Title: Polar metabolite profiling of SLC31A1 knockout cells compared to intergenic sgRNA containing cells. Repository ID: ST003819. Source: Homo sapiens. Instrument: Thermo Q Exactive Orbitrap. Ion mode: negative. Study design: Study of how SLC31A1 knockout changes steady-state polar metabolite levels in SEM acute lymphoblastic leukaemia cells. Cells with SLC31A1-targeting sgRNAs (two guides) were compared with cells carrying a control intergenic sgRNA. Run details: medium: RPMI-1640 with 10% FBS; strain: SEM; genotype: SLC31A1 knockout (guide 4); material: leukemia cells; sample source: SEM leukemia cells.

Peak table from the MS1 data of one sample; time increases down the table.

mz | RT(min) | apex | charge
359.002 | 3.07 | 9.5e5 | 1
582.991 | 3.07 | 6.9e5 | -
213.004 | 3.07 | 2.7e5 | -
121.029 | 3.08 | 2.1e6 | 1
154.998 | 3.08 | 1.0e6 | -
110.025 | 3.08 | 5.8e5 | -
154.051 | 3.08 | 5.5e5 | -
157.014 | 3.08 | 3.6e5 | -
165.988 | 3.08 | 2.7e5 | -
179.017 | 3.08 | 1.9e5 | -
163.982 | 3.08 | 1.9e5 | -
254.031 | 3.08 | 1.7e5 | -
430.924 | 3.08 | 1.6e5 | -
178.985 | 3.10 | 1.4e6 | -
322.050 | 3.10 | 3.6e5 | -
170.001 | 3.10 | 3.3e5 | -
415.006 | 3.10 | 2.9e5 | -
178.925 | 3.10 | 2.6e5 | -
210.077 | 3.10 | 2.0e5 | -
148.989 | 3.12 | 7.5e5 | -
139.051 | 3.12 | 4.8e5 | -
82.030 | 3.12 | 4.6e5 | -
178.051 | 3.12 | 3.4e5 | -
237.999 | 3.12 | 1.9e5 | -
199.025 | 3.14 | 9.7e5 | -
353.049 | 3.14 | 6.3e5 | -
126.020 | 3.14 | 3.0e5 | -
192.030 | 3.14 | 2.8e5 | -
283.046 | 3.14 | 2.2e5 | -
313.056 | 3.16 | 4.4e5 | -
149.991 | 3.16 | 4.4e5 | -
350.045 | 3.16 | 3.3e5 | -
265.046 | 3.16 | 2.9e5 | -
254.067 | 3.16 | 2.6e5 | -
84.009 | 3.16 | 1.9e5 | -
267.051 | 3.16 | 1.7e5 | -
189.041 | 3.18 | 6.5e5 | -
139.040 | 3.18 | 5.4e5 | -
380.056 | 3.18 | 3.9e5 | -
151.000 | 3.18 | 2.9e5 | -
214.036 | 3.18 | 2.1e5 | -
121.998 | 3.18 | 1.6e5 | -
198.041 | 3.20 | 1.0e6 | -
226.036 | 3.20 | 6.9e5 | -
111.009 | 3.20 | 4.0e5 | -
179.006 | 3.20 | 3.1e5 | -
222.041 | 3.20 | 2.3e5 | -
223.071 | 3.20 | 2.2e5 | -
178.975 | 3.20 | 2.1e5 | -
179.010 | 3.20 | 1.7e5 | -
134.061 | 3.20 | 1.7e5 | -
195.004 | 3.22 | 2.1e6 | -
95.025 | 3.22 | 3.2e5 | -
491.883 | 3.22 | 3.2e5 | -
524.948 | 3.22 | 3.0e5 | -
127.040 | 3.22 | 2.4e5 | -
285.025 | 3.22 | 1.7e5 | -
287.041 | 3.24 | 8.8e5 | 1
123.020 | 3.24 | 3.4e5 | -
101.024 | 3.24 | 2.1e5 | -
121.983 | 3.26 | 7.3e5 | -
124.040 | 3.26 | 5.9e5 | -
196.062 | 3.26 | 4.0e5 | -
259.046 | 3.28 | 1.1e6 | 1
179.056 | 3.28 | 7.1e5 | -
149.042 | 3.28 | 4.0e5 | -
150.997 | 3.28 | 3.0e5 | -
111.056 | 3.28 | 2.7e5 | -
223.980 | 3.30 | 5.7e5 | -
413.030 | 3.30 | 3.9e5 | -
273.061 | 3.30 | 3.7e5 | -
297.062 | 3.30 | 3.0e5 | -
469.055 | 3.30 | 2.0e5 | -
140.035 | 3.30 | 1.6e5 | -
178.984 | 3.32 | 1.6e6 | -
166.985 | 3.32 | 1.4e6 | -
148.988 | 3.32 | 9.3e5 | -
224.986 | 3.32 | 5.9e5 | -
133.017 | 3.32 | 4.9e5 | -
137.024 | 3.32 | 3.8e5 | -
148.944 | 3.32 | 3.6e5 | -
147.986 | 3.32 | 2.5e5 | -
142.051 | 3.32 | 2.0e5 | -
240.001 | 3.32 | 1.9e5 | -
151.051 | 3.33 | 6.4e5 | -
167.035 | 3.33 | 4.1e5 | -
492.877 | 3.33 | 3.6e5 | -
202.036 | 3.33 | 3.3e5 | -
96.977 | 3.33 | 2.5e5 | -
222.892 | 3.33 | 2.2e5 | -
317.052 | 3.33 | 2.1e5 | -
359.062 | 3.33 | 2.0e5 | -
343.067 | 3.33 | 1.8e5 | -
171.030 | 3.35 | 6.9e5 | -
480.891 | 3.35 | 3.8e5 | -
196.025 | 3.35 | 2.8e5 | -
135.030 | 3.37 | 5.4e5 | -
918.831 | 3.37 | 3.9e5 | 1
458.942 | 3.37 | 3.7e5 | -
83.014 | 3.37 | 2.9e5 | -
